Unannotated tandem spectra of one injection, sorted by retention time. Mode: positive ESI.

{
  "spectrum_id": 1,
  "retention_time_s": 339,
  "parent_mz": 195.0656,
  "peaks": [[70.0256, 28], [83.0232, 98], [98.0260, 31], [109.0074, 42], [110.0383, 180], [123.0125, 115], [124.0831, 27], [138.0375, 999], [139.0425, 35], [154.0494, 25], [195.0656, 295]]
}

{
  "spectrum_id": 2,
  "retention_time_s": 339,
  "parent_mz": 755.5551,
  "peaks": [[70.0253, 30], [99.0465, 356], [101.0627, 36], [115.0436, 335], [117.0597, 130], [157.0957, 999], [158.0992, 136], [159.1057, 30], [175.1095, 89], [215.1163, 64], [215.1410, 68], [227.0829, 41], [229.1376, 39], [245.1138, 39], [340.1503, 37], [344.1723, 98], [345.1703, 38], [363.1568, 35], [519.2617, 60], [520.2639, 43], [588.2991, 50], [723.4657, 48], [751.5181, 37], [751.9709, 53], [752.4948, 742], [752.9919, 450], [753.4986, 234], [753.9941, 110]]
}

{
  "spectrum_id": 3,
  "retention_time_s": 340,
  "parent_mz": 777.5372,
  "peaks": [[777.5369, 999]]
}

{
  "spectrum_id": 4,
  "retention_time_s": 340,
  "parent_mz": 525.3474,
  "peaks": [[524.3214, 24], [524.8206, 13], [525.3469, 999]]
}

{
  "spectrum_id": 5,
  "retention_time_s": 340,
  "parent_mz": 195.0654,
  "peaks": [[70.0253, 49], [83.0229, 87], [98.0256, 63], [109.0065, 46], [110.0384, 286], [111.0223, 28], [123.0117, 166], [138.0374, 999], [139.0404, 41], [153.0401, 20], [154.0474, 45], [195.0653, 283]]
}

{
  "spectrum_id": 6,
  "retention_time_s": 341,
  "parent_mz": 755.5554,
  "peaks": [[97.0307, 111], [99.0465, 258], [101.0627, 38], [115.0433, 307], [116.0468, 39], [117.0592, 100], [155.0580, 34], [157.0961, 999], [158.0990, 119], [175.1089, 48], [215.1193, 58], [215.1423, 94], [227.0851, 48], [245.1090, 49], [344.1690, 109], [345.1691, 37], [419.2255, 40], [519.2603, 116], [520.2569, 66], [723.4796, 41], [724.4581, 72], [751.4606, 37], [751.5289, 134], [751.9617, 147], [752.4945, 959], [752.9915, 615], [753.4977, 384], [753.9925, 129]]
}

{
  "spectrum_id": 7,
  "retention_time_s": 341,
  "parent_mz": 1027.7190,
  "peaks": [[827.4327, 8], [828.4327, 6], [1025.6687, 16], [1027.7185, 999]]
}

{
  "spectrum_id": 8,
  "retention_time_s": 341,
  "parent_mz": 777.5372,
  "peaks": [[774.5043, 6], [775.5150, 8], [777.5369, 999]]
}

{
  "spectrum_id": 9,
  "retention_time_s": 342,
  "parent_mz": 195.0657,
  "peaks": [[69.0052, 23], [83.0234, 67], [109.0077, 56], [110.0389, 255], [123.0121, 123], [138.0378, 999], [139.0402, 24], [154.0452, 30], [195.0648, 313]]
}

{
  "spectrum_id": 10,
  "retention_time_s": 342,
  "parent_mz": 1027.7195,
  "peaks": [[827.4318, 6], [1025.6791, 12], [1027.7186, 999]]
}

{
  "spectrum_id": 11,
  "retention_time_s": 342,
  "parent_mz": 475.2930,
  "peaks": [[172.9560, 23], [186.9711, 27], [251.0298, 999], [252.0316, 159], [253.0321, 40], [307.0964, 796], [308.0999, 144], [309.0999, 30], [363.1614, 519], [364.1642, 144], [365.1682, 24], [419.2278, 28], [473.3065, 178]]
}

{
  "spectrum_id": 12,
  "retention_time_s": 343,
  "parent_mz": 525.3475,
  "peaks": [[524.3303, 16], [524.8333, 8], [525.3471, 999]]
}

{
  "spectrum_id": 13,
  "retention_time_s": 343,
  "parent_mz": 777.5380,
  "peaks": [[744.4714, 8], [744.9740, 6], [773.9806, 14], [774.4946, 16], [774.9913, 5], [775.1175, 5], [775.5209, 100], [775.9406, 6], [777.5369, 999]]
}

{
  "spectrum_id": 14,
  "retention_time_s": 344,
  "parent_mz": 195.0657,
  "peaks": [[83.0225, 49], [98.0243, 53], [109.0079, 45], [110.0390, 311], [111.0221, 22], [123.0126, 163], [124.0816, 26], [138.0376, 999], [139.0410, 49], [154.0464, 33], [195.0660, 231]]
}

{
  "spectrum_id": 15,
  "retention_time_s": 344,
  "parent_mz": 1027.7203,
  "peaks": [[583.3235, 6], [781.4623, 8], [827.4276, 13], [828.4380, 7], [1025.6315, 6], [1025.7003, 27], [1027.7190, 999]]
}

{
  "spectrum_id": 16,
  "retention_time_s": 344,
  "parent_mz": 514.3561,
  "peaks": [[117.0595, 999], [123.0861, 280], [129.0734, 300], [175.1040, 435], [184.8652, 366], [197.1044, 268], [214.9448, 463], [233.1558, 366], [245.1003, 609], [255.1421, 361], [256.2474, 455], [257.2479, 329], [283.2507, 573], [307.0983, 321], [313.1873, 463], [331.2007, 435], [342.1733, 296], [363.1617, 557], [379.3570, 317], [389.2435, 564], [390.2470, 402], [444.3715, 378], [447.2872, 987], [455.2618, 374], [473.3070, 707], [473.8093, 589], [505.3297, 430], [512.4993, 361]]
}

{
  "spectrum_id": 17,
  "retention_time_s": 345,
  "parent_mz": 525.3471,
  "peaks": [[524.3389, 62], [524.8409, 26], [525.3470, 999]]
}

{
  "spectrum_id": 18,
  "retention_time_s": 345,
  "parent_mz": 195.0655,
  "peaks": [[69.0046, 23], [70.0249, 24], [81.0089, 28], [83.0235, 76], [98.0272, 28], [109.0082, 36], [110.0386, 198], [123.0123, 150], [124.0817, 27], [138.0375, 999], [139.0411, 52], [154.0482, 41], [195.0662, 250]]
}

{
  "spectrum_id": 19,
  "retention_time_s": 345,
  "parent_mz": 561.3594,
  "peaks": [[117.0597, 10], [131.0396, 13], [229.1365, 17], [360.1773, 10], [519.2601, 10], [524.3450, 16], [524.8406, 9], [525.3476, 450], [525.8490, 270], [526.3513, 74], [526.8538, 28], [558.0148, 18], [558.3485, 17], [558.6849, 11], [559.3588, 15], [559.5204, 12], [561.3585, 999]]
}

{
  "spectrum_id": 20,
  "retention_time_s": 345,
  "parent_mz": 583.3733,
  "peaks": [[117.0233, 17], [171.0511, 6], [214.9492, 11], [497.2652, 8], [519.2577, 48], [520.2609, 14], [525.3523, 7], [547.8657, 5], [554.3669, 47], [554.8729, 28], [555.3734, 15], [558.0118, 11], [558.6822, 5], [581.8713, 6], [583.3727, 999]]
}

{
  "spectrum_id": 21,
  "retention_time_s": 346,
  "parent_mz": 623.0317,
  "peaks": [[269.9182, 61], [287.9320, 50], [289.9296, 66], [290.9142, 53], [311.9355, 39], [329.9452, 50], [331.9419, 179], [333.9371, 42], [351.9494, 103], [353.9470, 50], [373.9564, 55], [393.9627, 238], [395.9570, 45], [413.9698, 144], [415.9652, 134], [455.9824, 195], [457.9780, 77], [475.9887, 260], [477.9847, 410], [478.9867, 40], [540.0034, 999], [541.0079, 116], [558.0146, 346], [619.8862, 69], [620.4084, 271], [620.9109, 169], [621.4130, 79], [623.0315, 876]]
}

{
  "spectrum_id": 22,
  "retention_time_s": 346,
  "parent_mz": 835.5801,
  "peaks": [[835.5800, 999]]
}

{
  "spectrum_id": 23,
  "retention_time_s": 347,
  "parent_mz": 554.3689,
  "peaks": [[117.0576, 5], [326.1940, 7], [360.1809, 5], [524.3387, 12], [525.3470, 13], [552.6723, 6], [554.3687, 999]]
}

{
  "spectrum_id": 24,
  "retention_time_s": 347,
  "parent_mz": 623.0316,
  "peaks": [[269.9218, 51], [287.9342, 41], [289.9281, 78], [290.9119, 45], [291.9234, 44], [311.9361, 40], [329.9460, 47], [331.9421, 109], [333.9367, 42], [351.9503, 85], [353.9493, 46], [373.9565, 44], [393.9618, 246], [395.9574, 44], [413.9700, 157], [415.9655, 135], [455.9825, 201], [457.9784, 68], [475.9889, 216], [477.9843, 408], [540.0035, 999], [541.0058, 110], [558.0147, 339], [619.8861, 68], [620.4085, 136], [620.9094, 110], [621.4099, 38], [623.0308, 727]]
}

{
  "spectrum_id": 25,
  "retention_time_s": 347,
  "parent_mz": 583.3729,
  "peaks": [[99.0475, 6], [117.0243, 8], [117.0588, 5], [128.9232, 5], [171.0508, 6], [211.1223, 6], [214.9451, 5], [244.1125, 5], [308.3192, 6], [353.2085, 6], [371.1944, 5], [497.2730, 8], [519.2581, 74], [520.2526, 9], [533.5722, 5], [546.3552, 16], [547.3702, 6], [554.3693, 170], [554.8704, 65], [555.2845, 6], [555.3699, 30], [555.8758, 7], [558.0219, 13], [580.0079, 6], [581.3483, 6], [583.3725, 999]]
}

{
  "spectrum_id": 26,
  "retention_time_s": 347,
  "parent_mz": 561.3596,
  "peaks": [[86.0613, 10], [117.0223, 10], [117.0590, 12], [131.0389, 21], [148.0481, 9], [172.9536, 11], [189.0875, 9], [199.1217, 9], [229.1360, 40], [263.1194, 17], [360.1825, 29], [486.4244, 11], [496.8234, 9], [519.2573, 43], [524.3409, 73], [524.8397, 57], [525.3456, 387], [525.4135, 8], [525.8481, 215], [526.3495, 85], [526.8522, 18], [558.0154, 19], [558.3475, 35], [558.6768, 11], [559.3625, 59], [559.5135, 18], [561.3575, 999]]
}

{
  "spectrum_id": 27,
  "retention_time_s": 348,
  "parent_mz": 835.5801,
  "peaks": [[835.5795, 999]]
}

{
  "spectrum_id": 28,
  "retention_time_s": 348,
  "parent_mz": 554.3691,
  "peaks": [[117.0598, 6], [552.6726, 7], [554.3693, 999]]
}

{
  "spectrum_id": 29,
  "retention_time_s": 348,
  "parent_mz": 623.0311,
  "peaks": [[269.9207, 47], [287.9344, 46], [289.9287, 65], [290.9143, 64], [291.9242, 50], [329.9449, 44], [331.9428, 110], [333.9371, 37], [351.9502, 88], [353.9463, 42], [373.9548, 46], [393.9634, 222], [395.9592, 50], [413.9705, 159], [415.9652, 127], [455.9823, 175], [457.9812, 63], [475.9895, 221], [477.9848, 357], [478.9810, 40], [540.0041, 999], [541.0054, 93], [554.3699, 38], [558.0151, 316], [619.3868, 54], [619.8842, 76], [620.4024, 67], [623.0314, 823]]
}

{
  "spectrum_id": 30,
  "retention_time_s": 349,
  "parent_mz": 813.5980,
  "peaks": [[81.0344, 30], [99.0464, 439], [101.0629, 35], [115.0441, 248], [117.0589, 120], [157.0957, 999], [158.1000, 94], [159.1111, 46], [175.1091, 78], [215.1434, 102], [233.1563, 27], [497.2679, 27], [519.2561, 60], [737.4861, 24], [777.4728, 32], [781.5087, 42], [782.0040, 60], [782.5099, 47], [810.4536, 24], [810.5364, 95], [811.0181, 66], [812.0085, 33]]
}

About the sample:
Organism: Paenibacillus
Acquired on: impact HD
Preparation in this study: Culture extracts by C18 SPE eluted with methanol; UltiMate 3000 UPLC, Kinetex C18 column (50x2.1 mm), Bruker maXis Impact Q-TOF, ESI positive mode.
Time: 48 h
Material: bacterial culture extract
Medium: BHI
Study: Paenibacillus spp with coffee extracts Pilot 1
